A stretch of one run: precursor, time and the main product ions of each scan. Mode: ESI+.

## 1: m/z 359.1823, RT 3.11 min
89.0587 Th, 145; 177.1122 Th, 62; 218.1034 Th, 96
233.0709 Th, 85; 245.0736 Th, 71; 286.8795 Th, 63
320.0962 Th, 83; 336.8840 Th, 62; 351.7035 Th, 65
359.1833 Th, 999

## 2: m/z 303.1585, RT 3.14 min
95.0864 Th, 122; 181.0528 Th, 137; 226.0548 Th, 76
265.9518 Th, 125; 268.9196 Th, 78; 278.9667 Th, 77
280.9326 Th, 52; 286.9330 Th, 70; 293.9316 Th, 128
303.1603 Th, 999

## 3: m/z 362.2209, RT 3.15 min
89.0593 Th, 857; 131.0705 Th, 201; 133.0864 Th, 999
164.1010 Th, 270; 177.1103 Th, 499; 221.1366 Th, 254
239.1435 Th, 275; 283.1804 Th, 133; 300.0948 Th, 141
324.0120 Th, 145

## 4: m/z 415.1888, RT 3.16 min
233.0669 Th, 147; 277.0930 Th, 80; 321.1280 Th, 79
348.1549 Th, 75; 368.8869 Th, 90; 370.1739 Th, 127
381.1953 Th, 123; 386.8867 Th, 87; 392.1851 Th, 999
392.6879 Th, 300

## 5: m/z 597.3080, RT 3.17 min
408.7996 Th, 5; 539.3030 Th, 128; 540.3027 Th, 26
541.3090 Th, 8; 594.3561 Th, 10; 595.2161 Th, 11
597.3088 Th, 999

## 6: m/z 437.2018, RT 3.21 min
189.0414 Th, 66; 207.0527 Th, 132; 233.0682 Th, 181
251.0788 Th, 182; 277.0949 Th, 127; 370.1870 Th, 49
403.2134 Th, 112; 414.1996 Th, 999; 414.7007 Th, 285
415.2030 Th, 126

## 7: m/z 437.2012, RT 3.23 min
174.0718 Th, 307; 251.0804 Th, 330; 331.8836 Th, 317
371.1266 Th, 518; 371.3889 Th, 312; 405.1215 Th, 549
414.2005 Th, 999; 414.6950 Th, 777; 428.7148 Th, 312
435.1957 Th, 352

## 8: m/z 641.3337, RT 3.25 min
343.8551 Th, 40; 344.1827 Th, 32; 463.2745 Th, 34
509.2614 Th, 32; 581.3185 Th, 37; 582.7422 Th, 46
583.3290 Th, 203; 584.3312 Th, 69; 584.3690 Th, 51
641.3359 Th, 999

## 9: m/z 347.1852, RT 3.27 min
141.0665 Th, 21; 234.0805 Th, 19; 237.8729 Th, 22
249.0800 Th, 20; 276.1254 Th, 19; 281.8916 Th, 19
306.8992 Th, 30; 344.6798 Th, 42; 345.1426 Th, 31
347.1839 Th, 999

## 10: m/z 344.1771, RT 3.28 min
89.0607 Th, 65; 103.0751 Th, 91; 147.0631 Th, 42
190.0442 Th, 43; 218.0955 Th, 56; 233.0677 Th, 118
277.0965 Th, 69; 322.1739 Th, 42; 336.1918 Th, 73
344.1788 Th, 999

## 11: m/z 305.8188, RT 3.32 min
130.0433 Th, 136; 133.0827 Th, 112; 196.0840 Th, 121
233.0718 Th, 234; 240.1106 Th, 191; 251.0818 Th, 272
269.0978 Th, 124; 277.0949 Th, 180; 278.0918 Th, 113
305.8212 Th, 999

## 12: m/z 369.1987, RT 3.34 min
103.1026 Th, 517; 167.9682 Th, 564; 184.9919 Th, 525
283.2500 Th, 423; 300.9695 Th, 551; 321.2111 Th, 683
337.2763 Th, 504; 345.2653 Th, 500; 350.9761 Th, 615
367.2885 Th, 999

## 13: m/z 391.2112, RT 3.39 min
89.0640 Th, 36; 177.1138 Th, 40; 233.0644 Th, 34
277.0918 Th, 42; 370.8803 Th, 49; 388.7057 Th, 132
388.8885 Th, 79; 389.2058 Th, 49; 389.7067 Th, 40
391.2117 Th, 999

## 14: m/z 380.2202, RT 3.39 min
89.0600 Th, 317; 103.0767 Th, 999; 133.0843 Th, 378
147.1021 Th, 207; 177.1110 Th, 395; 188.1055 Th, 180
189.0469 Th, 226; 191.1330 Th, 165; 233.0693 Th, 301
363.1580 Th, 236

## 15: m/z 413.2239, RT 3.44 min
89.0597 Th, 32; 103.0776 Th, 30; 133.0831 Th, 21
147.1051 Th, 25; 177.1105 Th, 18; 233.0684 Th, 21
410.2244 Th, 19; 410.7219 Th, 56; 411.2221 Th, 26
413.2251 Th, 999

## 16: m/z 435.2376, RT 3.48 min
89.0603 Th, 19; 103.0755 Th, 37; 133.0843 Th, 25
147.0987 Th, 16; 191.1327 Th, 18; 411.7223 Th, 14
424.2560 Th, 27; 432.7321 Th, 99; 433.2358 Th, 31
435.2385 Th, 999

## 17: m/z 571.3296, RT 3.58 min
89.0592 Th, 221; 133.0856 Th, 589; 166.0882 Th, 158
177.1145 Th, 289; 221.1414 Th, 143; 232.1259 Th, 122
276.1537 Th, 180; 568.3365 Th, 999; 569.3419 Th, 291
571.3241 Th, 229

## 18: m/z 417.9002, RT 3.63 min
89.0610 Th, 568; 102.0690 Th, 127; 133.0865 Th, 999
166.0906 Th, 229; 177.1121 Th, 876; 188.0995 Th, 164
196.0868 Th, 109; 199.1245 Th, 126; 221.1396 Th, 138
283.1745 Th, 285

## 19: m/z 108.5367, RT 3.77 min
86.0050 Th, 532; 89.9645 Th, 621; 98.5112 Th, 999

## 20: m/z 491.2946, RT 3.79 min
89.0599 Th, 505; 124.0826 Th, 258; 131.0702 Th, 126
133.0867 Th, 999; 155.1000 Th, 106; 175.0953 Th, 107
177.1127 Th, 709; 178.1202 Th, 99; 221.1391 Th, 145
239.1481 Th, 126

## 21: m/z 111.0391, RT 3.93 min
79.0156 Th, 274; 87.0053 Th, 703; 87.9683 Th, 80
88.0248 Th, 625; 91.0277 Th, 263; 97.0299 Th, 999
100.0333 Th, 506

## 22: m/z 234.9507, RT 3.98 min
165.0654 Th, 90; 198.9305 Th, 132; 205.0406 Th, 89
207.0568 Th, 63; 208.9302 Th, 69; 216.9493 Th, 116
217.0912 Th, 83; 225.0671 Th, 129; 231.9593 Th, 104
234.9508 Th, 999

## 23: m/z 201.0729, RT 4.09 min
113.9659 Th, 127; 118.9971 Th, 17; 158.9692 Th, 71
172.9688 Th, 77; 176.9814 Th, 345; 201.0728 Th, 999

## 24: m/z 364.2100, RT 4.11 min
203.0572 Th, 51; 239.1286 Th, 62; 297.1599 Th, 73
298.1751 Th, 42; 335.2050 Th, 102; 335.6890 Th, 66
336.1978 Th, 39; 345.8775 Th, 45; 361.8767 Th, 46
364.2115 Th, 999

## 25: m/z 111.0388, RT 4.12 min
79.0162 Th, 410; 87.0030 Th, 366; 88.0099 Th, 439
91.0275 Th, 459; 97.0275 Th, 999; 99.0133 Th, 439
100.0311 Th, 966; 108.0201 Th, 629

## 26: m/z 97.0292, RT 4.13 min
78.9962 Th, 999

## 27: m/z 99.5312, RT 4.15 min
88.0249 Th, 999; 97.0281 Th, 786

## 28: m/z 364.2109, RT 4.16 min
194.9003 Th, 94; 233.1095 Th, 110; 268.1419 Th, 105
321.3818 Th, 95; 326.1799 Th, 106; 330.8600 Th, 95
335.1953 Th, 189; 342.1445 Th, 94; 356.3838 Th, 102
364.2115 Th, 999

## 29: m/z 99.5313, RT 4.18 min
84.9754 Th, 90; 88.0235 Th, 712; 90.0175 Th, 97
97.0078 Th, 52; 97.0284 Th, 999; 98.0217 Th, 10

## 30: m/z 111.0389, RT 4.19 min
79.0181 Th, 778; 83.0038 Th, 374; 87.0013 Th, 127
88.0249 Th, 999; 92.9863 Th, 254; 97.0272 Th, 755
100.0320 Th, 680; 100.0648 Th, 91; 100.9540 Th, 91
109.0444 Th, 433

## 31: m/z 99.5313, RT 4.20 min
79.0214 Th, 340; 81.0147 Th, 143; 88.0243 Th, 999
89.0210 Th, 29; 92.0154 Th, 131; 97.0071 Th, 123
97.0284 Th, 708; 97.0486 Th, 54

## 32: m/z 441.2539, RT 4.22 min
133.0824 Th, 160; 191.1239 Th, 175; 233.0350 Th, 296
283.1749 Th, 159; 310.8274 Th, 164; 317.1912 Th, 159
367.8257 Th, 202; 403.2059 Th, 216; 426.8596 Th, 195
441.2542 Th, 999

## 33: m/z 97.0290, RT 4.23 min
78.9955 Th, 999

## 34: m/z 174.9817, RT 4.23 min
131.9698 Th, 23; 138.9645 Th, 43; 154.9633 Th, 52
155.9812 Th, 36; 156.0351 Th, 43; 156.9703 Th, 97
157.0267 Th, 30; 157.9735 Th, 33; 173.0763 Th, 24
174.9832 Th, 999

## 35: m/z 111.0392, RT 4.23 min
79.0162 Th, 999; 100.0177 Th, 323; 105.0138 Th, 908

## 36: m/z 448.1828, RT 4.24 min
89.0638 Th, 231; 103.0742 Th, 214; 235.1448 Th, 197
253.9114 Th, 274; 275.0047 Th, 197; 281.9225 Th, 211
392.8155 Th, 214; 437.1998 Th, 199; 446.3300 Th, 250
448.1891 Th, 999

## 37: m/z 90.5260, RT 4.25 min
79.0203 Th, 535; 81.5188 Th, 428; 82.5355 Th, 428
88.0238 Th, 999

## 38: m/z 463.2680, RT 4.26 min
131.0964 Th, 359; 151.0659 Th, 403; 368.8867 Th, 508
392.8334 Th, 497; 410.8363 Th, 681; 416.8377 Th, 367
446.8629 Th, 999; 447.8569 Th, 386; 461.3016 Th, 373
463.2617 Th, 850

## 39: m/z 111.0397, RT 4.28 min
79.0163 Th, 96; 87.0030 Th, 428; 88.0236 Th, 515
91.0271 Th, 873; 97.0305 Th, 999; 99.0113 Th, 314
100.0338 Th, 637; 104.9078 Th, 279

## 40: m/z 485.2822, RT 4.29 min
103.0737 Th, 247; 117.0916 Th, 168; 133.0824 Th, 232
266.8813 Th, 149; 350.8734 Th, 179; 410.8509 Th, 200
428.8571 Th, 246; 464.8644 Th, 243; 465.8672 Th, 158
485.2808 Th, 999

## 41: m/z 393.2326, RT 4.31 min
210.0991 Th, 112; 211.1068 Th, 72; 232.9321 Th, 70
277.1656 Th, 63; 318.8363 Th, 61; 326.1838 Th, 60
364.2107 Th, 70; 371.9712 Th, 70; 377.1906 Th, 75
393.2316 Th, 999

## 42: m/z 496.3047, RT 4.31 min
103.0782 Th, 909; 133.0827 Th, 845; 218.1064 Th, 852
221.1396 Th, 999; 292.0993 Th, 819; 314.8483 Th, 807
340.4146 Th, 807; 348.1343 Th, 833; 406.7860 Th, 839
448.3234 Th, 826

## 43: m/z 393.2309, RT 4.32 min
172.0778 Th, 129; 232.1301 Th, 129; 249.1008 Th, 107
266.9546 Th, 111; 268.8805 Th, 173; 326.1817 Th, 226
336.8461 Th, 137; 364.7184 Th, 119; 379.7903 Th, 123
393.2298 Th, 999

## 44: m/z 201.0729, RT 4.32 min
109.1052 Th, 87; 143.9708 Th, 71; 148.9704 Th, 39
153.1020 Th, 80; 178.9753 Th, 85; 184.9680 Th, 69
191.9368 Th, 77; 201.0734 Th, 999

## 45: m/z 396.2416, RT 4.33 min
130.0587 Th, 156; 250.1530 Th, 162; 266.8788 Th, 155
310.9290 Th, 145; 349.1658 Th, 148; 368.1787 Th, 144
375.8550 Th, 164; 393.7336 Th, 330; 394.2347 Th, 439
396.2407 Th, 999

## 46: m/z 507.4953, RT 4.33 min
151.0940 Th, 83; 290.1069 Th, 92; 339.9754 Th, 91
379.8772 Th, 90; 381.8546 Th, 97; 481.9250 Th, 81
490.8403 Th, 103; 498.4922 Th, 340; 501.8478 Th, 95
507.4977 Th, 999

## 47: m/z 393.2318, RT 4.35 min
242.1232 Th, 61; 326.1826 Th, 102; 335.1842 Th, 75
354.1946 Th, 45; 354.8849 Th, 64; 361.1505 Th, 65
384.1655 Th, 51; 390.7079 Th, 49; 390.8910 Th, 45
393.2312 Th, 999

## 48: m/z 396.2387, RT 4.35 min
123.1158 Th, 135; 217.9042 Th, 154; 241.1172 Th, 122
262.9211 Th, 139; 286.1040 Th, 144; 347.7551 Th, 172
393.7358 Th, 562; 394.2220 Th, 304; 394.7341 Th, 125
396.2395 Th, 999

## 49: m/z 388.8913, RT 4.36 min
103.0742 Th, 220; 292.9049 Th, 222; 310.9178 Th, 227
314.8514 Th, 250; 315.3315 Th, 233; 330.8860 Th, 242
332.8676 Th, 293; 368.8771 Th, 450; 369.8694 Th, 262
388.8912 Th, 999

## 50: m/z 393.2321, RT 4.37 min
193.0414 Th, 42; 204.0824 Th, 39; 210.0987 Th, 127
239.1223 Th, 48; 310.8242 Th, 41; 335.1958 Th, 48
356.8907 Th, 52; 364.2125 Th, 120; 391.1940 Th, 42
393.2301 Th, 999

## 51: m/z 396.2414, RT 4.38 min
133.0878 Th, 182; 174.9721 Th, 153; 231.0997 Th, 168
293.9025 Th, 158; 310.9156 Th, 278; 327.1837 Th, 203
388.6676 Th, 158; 393.7318 Th, 278; 394.2283 Th, 223
396.2377 Th, 999

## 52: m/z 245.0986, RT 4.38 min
187.1243 Th, 82; 196.9149 Th, 82; 200.9454 Th, 100
205.1533 Th, 81; 214.9226 Th, 69; 234.7409 Th, 18
245.0995 Th, 999

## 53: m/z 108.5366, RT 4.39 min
87.0078 Th, 970; 88.0245 Th, 999; 90.9471 Th, 301
96.0076 Th, 624; 102.8723 Th, 962; 103.1330 Th, 147
106.1374 Th, 250

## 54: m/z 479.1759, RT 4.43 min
89.0619 Th, 641; 103.0743 Th, 999; 147.1035 Th, 660
279.1105 Th, 419; 420.8578 Th, 461; 440.7017 Th, 512
450.8780 Th, 435; 464.8778 Th, 935; 471.3453 Th, 548
476.2686 Th, 744

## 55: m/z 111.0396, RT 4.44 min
90.5254 Th, 642; 90.5642 Th, 143; 91.0294 Th, 301
98.5131 Th, 244; 99.5325 Th, 999; 100.0454 Th, 54
100.1573 Th, 65; 100.2253 Th, 61; 100.5412 Th, 83
108.5363 Th, 613

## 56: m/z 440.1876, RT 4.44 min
166.0963 Th, 256; 214.9867 Th, 275; 223.9347 Th, 245
275.0071 Th, 266; 291.8955 Th, 354; 323.8799 Th, 236
341.3967 Th, 279; 402.3510 Th, 266; 431.1921 Th, 307
440.1812 Th, 999

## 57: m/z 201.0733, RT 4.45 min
116.9978 Th, 74; 166.9660 Th, 88; 179.0379 Th, 127
180.0424 Th, 97; 182.9729 Th, 91; 184.9739 Th, 147
191.9379 Th, 50; 201.0737 Th, 999

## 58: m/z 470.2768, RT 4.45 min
103.0826 Th, 146; 117.0964 Th, 274; 133.0846 Th, 204
177.1102 Th, 309; 195.1095 Th, 181; 202.1123 Th, 138
263.9138 Th, 144; 424.8559 Th, 140; 429.8392 Th, 140
470.2797 Th, 999

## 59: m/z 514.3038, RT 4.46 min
103.0758 Th, 90; 147.1018 Th, 108; 370.8760 Th, 54
436.5146 Th, 57; 436.8326 Th, 55; 511.3060 Th, 66
511.5938 Th, 61; 511.8031 Th, 85; 512.3005 Th, 54
514.3044 Th, 999

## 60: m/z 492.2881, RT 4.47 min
147.0993 Th, 126; 161.1156 Th, 106; 177.1110 Th, 151
183.1060 Th, 76; 187.9098 Th, 87; 218.1313 Th, 74
362.1756 Th, 108; 447.2557 Th, 90; 489.8011 Th, 86
492.2917 Th, 999

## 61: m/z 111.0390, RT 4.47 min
74.9748 Th, 293; 92.9853 Th, 533; 98.9469 Th, 563
100.0286 Th, 999

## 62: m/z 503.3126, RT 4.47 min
87.0463 Th, 198; 89.0608 Th, 338; 103.0762 Th, 999
117.0904 Th, 292; 129.0822 Th, 190; 133.0873 Th, 350
147.1029 Th, 690; 177.1142 Th, 195; 183.0758 Th, 228
206.1373 Th, 292

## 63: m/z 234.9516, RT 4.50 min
180.9225 Th, 127; 181.9193 Th, 156; 182.9346 Th, 165
193.9474 Th, 304; 198.9462 Th, 157; 207.0544 Th, 194
209.9513 Th, 142; 216.9407 Th, 165; 225.0258 Th, 125
234.9519 Th, 999

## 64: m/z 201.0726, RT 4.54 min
134.0116 Th, 159; 163.9453 Th, 200; 166.9306 Th, 182
167.9474 Th, 93; 176.9779 Th, 120; 178.0961 Th, 21
184.9662 Th, 89; 186.1516 Th, 71; 192.9624 Th, 147
201.0723 Th, 999

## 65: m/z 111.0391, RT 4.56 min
88.0214 Th, 984; 91.0265 Th, 553; 97.0277 Th, 819
99.0144 Th, 432; 100.0315 Th, 999; 105.9131 Th, 116
109.0371 Th, 625

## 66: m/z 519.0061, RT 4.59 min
147.1022 Th, 430; 239.1245 Th, 289; 323.2137 Th, 282
453.9481 Th, 309; 471.7978 Th, 291; 498.4980 Th, 849
501.8763 Th, 282; 507.4983 Th, 999; 517.3058 Th, 351
519.0122 Th, 373

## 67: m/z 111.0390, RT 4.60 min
84.9775 Th, 355; 88.0253 Th, 999; 91.0285 Th, 332
97.0281 Th, 719; 99.0144 Th, 312

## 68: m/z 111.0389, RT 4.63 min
74.9716 Th, 860; 88.0226 Th, 999; 97.0304 Th, 208
98.0260 Th, 673; 108.9805 Th, 168

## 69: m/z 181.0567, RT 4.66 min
112.0011 Th, 999; 113.9635 Th, 331; 140.9498 Th, 540
141.9535 Th, 296; 152.9524 Th, 401; 157.0715 Th, 859
159.9668 Th, 285; 163.0055 Th, 412; 178.0585 Th, 378
178.9850 Th, 459

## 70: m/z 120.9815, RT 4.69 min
84.9600 Th, 999; 84.9851 Th, 61; 85.0434 Th, 11
102.0108 Th, 43; 102.9697 Th, 568; 104.0108 Th, 147
120.9808 Th, 324

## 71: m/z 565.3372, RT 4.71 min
89.0595 Th, 80; 147.1098 Th, 74; 169.0961 Th, 62
351.1441 Th, 55; 395.1656 Th, 55; 458.9431 Th, 51
505.9453 Th, 53; 562.3331 Th, 85; 563.3333 Th, 101
565.3392 Th, 999

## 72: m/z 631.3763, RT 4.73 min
147.1025 Th, 69; 171.1359 Th, 82; 205.1474 Th, 47
327.2079 Th, 67; 427.2733 Th, 50; 508.2846 Th, 53
615.3946 Th, 88; 628.8875 Th, 126; 629.4105 Th, 52
631.3766 Th, 999

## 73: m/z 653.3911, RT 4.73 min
103.0785 Th, 74; 133.0880 Th, 146; 147.1033 Th, 127
483.2114 Th, 82; 609.3097 Th, 85; 610.3281 Th, 101
635.0429 Th, 53; 650.9056 Th, 106; 651.4149 Th, 100
653.3892 Th, 999

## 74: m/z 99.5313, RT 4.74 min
79.0180 Th, 489; 80.9925 Th, 145; 88.0242 Th, 999
91.0288 Th, 359; 97.0286 Th, 666

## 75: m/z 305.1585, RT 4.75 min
148.0446 Th, 42; 171.1451 Th, 107; 211.0871 Th, 100
233.1025 Th, 66; 242.1087 Th, 201; 252.8730 Th, 61
263.0884 Th, 71; 265.0797 Th, 59; 271.9081 Th, 63
305.1572 Th, 999

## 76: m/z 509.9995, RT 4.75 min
150.9677 Th, 147; 177.1133 Th, 310; 191.1301 Th, 166
321.9214 Th, 128; 451.4989 Th, 122; 498.4901 Th, 547
507.5001 Th, 999; 507.8174 Th, 129; 508.0009 Th, 135
508.2803 Th, 118

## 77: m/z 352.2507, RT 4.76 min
133.0636 Th, 131; 178.0861 Th, 163; 253.9104 Th, 125
286.9086 Th, 156; 290.8986 Th, 129; 303.3677 Th, 139
332.8968 Th, 125; 337.2132 Th, 118; 340.3915 Th, 147
352.2465 Th, 999

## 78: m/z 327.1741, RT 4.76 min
171.1414 Th, 103; 172.1387 Th, 80; 219.0483 Th, 136
253.8700 Th, 78; 255.1160 Th, 114; 305.1578 Th, 72
308.9028 Th, 223; 309.9095 Th, 105; 325.0636 Th, 75
327.1729 Th, 999

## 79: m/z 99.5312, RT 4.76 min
79.0177 Th, 904; 88.0237 Th, 999; 89.0271 Th, 114
90.9196 Th, 24; 90.9842 Th, 24; 91.0242 Th, 118
97.0299 Th, 336

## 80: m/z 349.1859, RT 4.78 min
207.0554 Th, 100; 211.0895 Th, 80; 219.0503 Th, 91
253.9176 Th, 91; 264.1190 Th, 77; 277.0999 Th, 90
302.8670 Th, 100; 322.8842 Th, 79; 344.8670 Th, 95
349.1865 Th, 999

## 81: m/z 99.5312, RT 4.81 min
79.0174 Th, 206; 79.0248 Th, 286; 80.9938 Th, 189
82.0100 Th, 65; 87.0026 Th, 415; 88.0240 Th, 799
97.0292 Th, 999

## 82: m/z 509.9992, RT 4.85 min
175.9910 Th, 255; 423.4534 Th, 259; 451.4862 Th, 382
474.8120 Th, 255; 493.3761 Th, 275; 498.4913 Th, 668
506.8081 Th, 999; 507.3099 Th, 738; 507.4964 Th, 907
507.9860 Th, 249

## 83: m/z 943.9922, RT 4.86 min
95.0889 Th, 15; 298.0149 Th, 17; 669.7063 Th, 15
715.6755 Th, 23; 720.5764 Th, 18; 769.5987 Th, 13
874.5855 Th, 17; 880.2917 Th, 14; 894.3403 Th, 15
943.9961 Th, 999

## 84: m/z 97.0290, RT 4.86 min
97.0081 Th, 999; 97.4345 Th, 178

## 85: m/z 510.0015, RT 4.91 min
133.0840 Th, 132; 134.0885 Th, 144; 147.0994 Th, 144
476.2603 Th, 156; 498.4924 Th, 504; 498.9947 Th, 196
506.8056 Th, 249; 507.3043 Th, 292; 507.4984 Th, 999
508.0005 Th, 283

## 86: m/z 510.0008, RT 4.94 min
454.0380 Th, 183; 460.5106 Th, 148; 470.9061 Th, 145
486.8180 Th, 163; 487.7388 Th, 150; 498.5041 Th, 396
506.8067 Th, 322; 507.4969 Th, 999; 507.9904 Th, 294
508.0234 Th, 182

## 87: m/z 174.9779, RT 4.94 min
130.0380 Th, 84; 156.9733 Th, 145; 157.0496 Th, 37
157.9666 Th, 99; 157.9975 Th, 98; 174.9764 Th, 999

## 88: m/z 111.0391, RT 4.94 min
88.0251 Th, 728; 89.9125 Th, 97; 92.9866 Th, 490
97.0257 Th, 999; 109.0373 Th, 396

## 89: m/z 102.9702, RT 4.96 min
79.0176 Th, 300; 84.9622 Th, 506; 88.0253 Th, 999
102.9670 Th, 128

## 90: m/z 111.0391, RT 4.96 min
79.0188 Th, 999; 87.0030 Th, 259; 88.0229 Th, 680
99.0147 Th, 582; 109.0361 Th, 347

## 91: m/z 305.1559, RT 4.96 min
135.0248 Th, 77; 168.0543 Th, 70; 192.0771 Th, 49
227.1650 Th, 70; 229.1764 Th, 67; 245.0805 Th, 49
245.1586 Th, 59; 253.2842 Th, 60; 268.9212 Th, 55
305.1578 Th, 999

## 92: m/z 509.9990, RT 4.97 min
91.0766 Th, 139; 202.1113 Th, 138; 346.1887 Th, 141
432.5027 Th, 174; 433.9695 Th, 140; 454.9276 Th, 167
498.4960 Th, 701; 507.3305 Th, 139; 507.5008 Th, 999
507.9996 Th, 318

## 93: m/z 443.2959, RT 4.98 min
89.0055 Th, 56; 133.0862 Th, 48; 253.9093 Th, 50
313.8123 Th, 44; 328.3235 Th, 44; 368.8811 Th, 48
379.3488 Th, 44; 415.8617 Th, 45; 424.8109 Th, 48
443.2983 Th, 999

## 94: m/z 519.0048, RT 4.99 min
95.0125 Th, 124; 181.1335 Th, 112; 424.9783 Th, 119
450.1586 Th, 129; 454.9337 Th, 184; 498.4876 Th, 224
507.4986 Th, 999; 508.0038 Th, 106; 510.0063 Th, 184
516.5201 Th, 148

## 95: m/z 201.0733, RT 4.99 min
121.1006 Th, 104; 123.1141 Th, 177; 142.0795 Th, 238
152.0843 Th, 217; 173.0991 Th, 247; 201.0708 Th, 999

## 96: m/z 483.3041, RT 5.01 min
161.1141 Th, 246; 292.9058 Th, 336; 301.9102 Th, 311
428.8544 Th, 245; 464.8629 Th, 375; 464.8884 Th, 358
465.3426 Th, 381; 480.2765 Th, 491; 481.2870 Th, 366
483.3036 Th, 999

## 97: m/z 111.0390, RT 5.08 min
79.0181 Th, 506; 88.0212 Th, 453; 91.0293 Th, 515
96.0070 Th, 489; 97.0298 Th, 590; 100.0341 Th, 999

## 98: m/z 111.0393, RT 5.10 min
79.0182 Th, 152; 87.0021 Th, 427; 88.0223 Th, 205
91.0259 Th, 56; 97.0285 Th, 999; 99.0149 Th, 371
101.0290 Th, 283; 109.0374 Th, 30

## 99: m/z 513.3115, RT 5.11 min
194.1187 Th, 53; 275.1621 Th, 59; 397.8407 Th, 59
401.2353 Th, 56; 498.7891 Th, 63; 507.5044 Th, 95
508.0072 Th, 53; 510.3108 Th, 63; 511.2998 Th, 96
513.3142 Th, 999

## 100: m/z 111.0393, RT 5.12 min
74.9302 Th, 614; 87.0036 Th, 586; 88.9026 Th, 156
89.0237 Th, 880; 97.9917 Th, 733; 100.0357 Th, 999

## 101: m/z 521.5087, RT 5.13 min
101.0715 Th, 273; 229.9192 Th, 355; 406.9811 Th, 294
451.4816 Th, 248; 482.7993 Th, 240; 498.4862 Th, 755
498.9943 Th, 319; 507.4964 Th, 999; 509.9974 Th, 238
510.2623 Th, 244

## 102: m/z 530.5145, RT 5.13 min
139.1071 Th, 585; 201.1348 Th, 393; 226.8918 Th, 352
271.9319 Th, 378; 439.3714 Th, 360; 487.4666 Th, 334
488.8149 Th, 615; 507.4990 Th, 999; 507.8182 Th, 337
516.5087 Th, 334

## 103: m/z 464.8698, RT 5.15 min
160.1069 Th, 393; 264.8846 Th, 348; 304.8692 Th, 309
374.8197 Th, 441; 377.8870 Th, 320; 378.8609 Th, 345
392.8185 Th, 337; 410.8447 Th, 306; 428.8543 Th, 999
446.8542 Th, 594

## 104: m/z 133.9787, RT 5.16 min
133.0418 Th, 216; 133.9771 Th, 999

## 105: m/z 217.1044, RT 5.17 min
95.0901 Th, 72; 174.9716 Th, 117; 175.9623 Th, 45
180.0813 Th, 32; 194.9773 Th, 34; 217.1053 Th, 999

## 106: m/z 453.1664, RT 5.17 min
226.1203 Th, 41; 245.1626 Th, 33; 273.8544 Th, 31
341.7030 Th, 31; 377.3835 Th, 34; 381.2144 Th, 32
388.8491 Th, 33; 437.1906 Th, 82; 451.2791 Th, 37
453.1684 Th, 999

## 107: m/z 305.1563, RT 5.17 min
135.0802 Th, 64; 149.0925 Th, 55; 191.0408 Th, 55
211.0356 Th, 62; 217.0820 Th, 65; 276.9273 Th, 112
285.2727 Th, 63; 289.2118 Th, 68; 292.8467 Th, 60
305.1585 Th, 999

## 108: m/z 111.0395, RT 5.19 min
74.9754 Th, 453; 88.0221 Th, 968; 97.0266 Th, 999
99.0177 Th, 527; 99.8911 Th, 136

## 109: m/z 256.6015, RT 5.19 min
107.0845 Th, 678; 146.9962 Th, 489; 169.0565 Th, 819
191.0242 Th, 700; 227.0859 Th, 722; 236.9433 Th, 999
239.1089 Th, 475; 245.0946 Th, 497; 245.2042 Th, 493
254.0981 Th, 933

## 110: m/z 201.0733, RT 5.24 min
141.0542 Th, 90; 182.9865 Th, 129; 192.9362 Th, 102
193.9690 Th, 26; 201.0721 Th, 999

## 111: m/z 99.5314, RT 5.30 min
79.0197 Th, 456; 87.0062 Th, 115; 87.9720 Th, 120
88.0239 Th, 999; 89.0257 Th, 95; 97.0073 Th, 89
97.0315 Th, 227; 97.1336 Th, 24

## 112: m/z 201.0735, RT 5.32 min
175.9865 Th, 102; 180.9970 Th, 140; 192.0448 Th, 163
201.0730 Th, 999

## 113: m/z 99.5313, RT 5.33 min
79.0192 Th, 346; 88.0237 Th, 924; 91.0661 Th, 39
91.8999 Th, 65; 92.0051 Th, 68; 96.0103 Th, 207
97.0287 Th, 999

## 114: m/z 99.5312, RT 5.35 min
79.0174 Th, 868; 88.0237 Th, 299; 91.0287 Th, 638
97.0269 Th, 999

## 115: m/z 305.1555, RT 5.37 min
245.0874 Th, 44; 260.9146 Th, 49; 263.0836 Th, 55
268.8980 Th, 65; 287.9054 Th, 94; 303.1473 Th, 126
305.1562 Th, 999

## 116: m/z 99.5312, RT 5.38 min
79.5225 Th, 554; 81.7757 Th, 73; 88.0257 Th, 999
90.5267 Th, 527; 97.0287 Th, 586; 97.3686 Th, 54
99.5304 Th, 731

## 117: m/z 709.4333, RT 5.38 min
199.1668 Th, 11; 271.1293 Th, 9; 399.2682 Th, 10
419.2220 Th, 9; 470.7708 Th, 10; 537.2850 Th, 23
562.7334 Th, 9; 650.2257 Th, 9; 707.4357 Th, 9
709.4333 Th, 999

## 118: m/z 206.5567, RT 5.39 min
105.0331 Th, 999; 107.0398 Th, 120; 160.9880 Th, 108
178.9960 Th, 127; 195.0444 Th, 172; 195.0711 Th, 150
195.1468 Th, 129; 195.9142 Th, 113; 197.0105 Th, 224
204.0621 Th, 153

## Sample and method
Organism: Homo sapiens
Instrument: maXis
Preparation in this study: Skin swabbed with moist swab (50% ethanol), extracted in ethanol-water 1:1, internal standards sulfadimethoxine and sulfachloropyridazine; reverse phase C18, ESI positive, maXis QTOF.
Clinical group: healthy
Method: C18 reverse phase, ESI positive, maXis
Extract: ethanol-water 1:1
Material: facial skin swab
Study: Shiseido skin samples
